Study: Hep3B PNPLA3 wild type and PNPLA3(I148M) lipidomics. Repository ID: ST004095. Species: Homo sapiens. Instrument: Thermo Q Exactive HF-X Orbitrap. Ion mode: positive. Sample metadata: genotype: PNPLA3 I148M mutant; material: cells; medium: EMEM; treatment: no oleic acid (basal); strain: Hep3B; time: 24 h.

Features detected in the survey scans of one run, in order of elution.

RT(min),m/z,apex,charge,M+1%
0.83,268.1038,7.6e5,1,10
0.86,218.9196,7.6e5,-,-
0.86,202.1801,6.7e5,1,18
0.86,206.8938,5.3e5,-,-
0.87,226.9514,4.0e6,1,4
0.87,261.1307,3.4e6,1,10
0.87,216.9226,2.2e6,-,-
0.87,296.0658,1.2e6,-,-
0.87,306.0882,1.1e6,-,-
0.87,348.0792,1.1e6,-,-
0.87,305.1568,8.7e5,1,18
0.87,216.0630,8.2e5,-,-
0.87,242.9254,6.8e5,-,-
0.87,294.9386,6.8e5,-,-
0.87,277.1047,6.6e5,-,-
0.89,284.1063,2.7e6,1,9
0.89,414.3365,1.4e6,1,30
0.89,231.1202,6.7e5,-,-
0.89,283.1096,6.0e5,-,-
0.92,401.3266,1.8e6,2,54
0.92,213.1096,9.8e5,-,-
0.92,201.1097,7.8e5,-,-
0.93,215.1254,6.2e6,1,11
0.93,209.2012,2.9e6,1,15
0.93,271.1514,1.2e6,1,8
0.93,400.3190,1.0e6,2,64
0.93,239.1488,8.2e5,-,-
0.93,243.1202,7.1e5,-,-
0.93,256.1753,5.1e5,-,-
0.95,398.3415,6.2e6,1,28
0.95,257.1358,4.0e6,1,14
0.95,229.1410,3.6e6,1,10
0.95,331.2088,2.3e6,1,19
0.95,233.0784,1.9e6,1,11
0.95,284.1180,5.0e5,-,-
0.97,299.1100,5.4e6,1,11
0.97,225.1386,2.2e6,1,19
0.97,251.1852,1.5e6,1,14
0.97,439.3529,1.4e6,1,33
0.97,315.1776,1.3e6,1,14
0.97,267.1566,1.2e6,1,16
0.97,309.1670,8.4e5,1,13
0.97,315.0838,8.3e5,-,-
0.97,448.2328,7.9e5,1,26
0.97,269.1358,7.6e5,-,-
0.97,431.2063,6.5e5,1,30
0.97,309.2269,5.6e5,-,-
0.97,254.1362,5.1e5,-,-
0.98,207.1591,1.1e6,1,10
0.98,322.1858,8.8e5,-,-
0.98,224.1855,8.1e5,-,-
0.98,429.1905,7.8e5,-,-
0.98,277.1281,7.1e5,-,-
0.98,446.2171,5.5e5,-,-
0.98,294.1546,5.0e5,-,-
1.00,261.1096,5.7e6,1,15
1.00,346.2522,6.0e5,1,31
1.01,306.2901,6.4e5,-,-
1.01,273.0909,6.1e5,-,-
1.03,259.1229,7.7e5,1,27
1.03,232.1906,5.5e5,-,-
1.05,228.1957,1.4e6,-,-
1.05,239.1276,5.1e5,-,-
1.06,208.0394,6.3e5,-,-
1.08,357.9559,3.6e6,1,16
1.08,318.1909,1.1e6,1,22
1.08,340.2114,6.3e5,-,-
1.09,504.2764,9.8e5,1,33
1.11,365.3160,1.3e6,1,21
1.12,281.1381,4.4e6,1,18
1.12,544.3630,1.7e6,1,38
1.12,338.2533,1.1e6,-,-
1.12,846.4412,8.5e5,1,54
1.14,474.2846,5.2e6,1,29
1.14,488.2996,4.3e6,1,28
1.14,514.3160,2.2e6,1,36
1.14,473.2642,1.2e6,-,-
1.14,299.1827,9.0e5,-,-
1.14,295.1174,5.2e5,1,29
1.15,446.2532,1.7e6,1,34
1.15,229.6742,1.1e6,-,-
1.15,294.2274,8.5e5,-,-
1.15,376.2329,6.9e5,-,-
1.15,214.4038,5.4e5,-,-
1.17,225.1960,1.8e6,1,18
1.17,353.0783,6.6e5,1,23
1.18,274.2739,3.4e6,1,19
1.18,360.1801,2.8e6,1,24
1.18,332.1489,2.5e6,1,21
1.20,337.1043,6.9e6,1,20
1.20,331.2489,1.3e6,-,-
1.20,315.1223,1.1e6,1,19
1.20,230.1902,6.0e5,-,-
1.22,313.3211,4.7e6,-,-
1.22,240.2320,8.7e5,1,18
1.23,288.2895,3.1e6,1,20
1.23,343.2953,2.2e6,1,19
1.26,314.3245,9.5e5,-,-
1.26,272.2582,9.0e5,1,18
1.28,217.1622,6.5e5,1,13
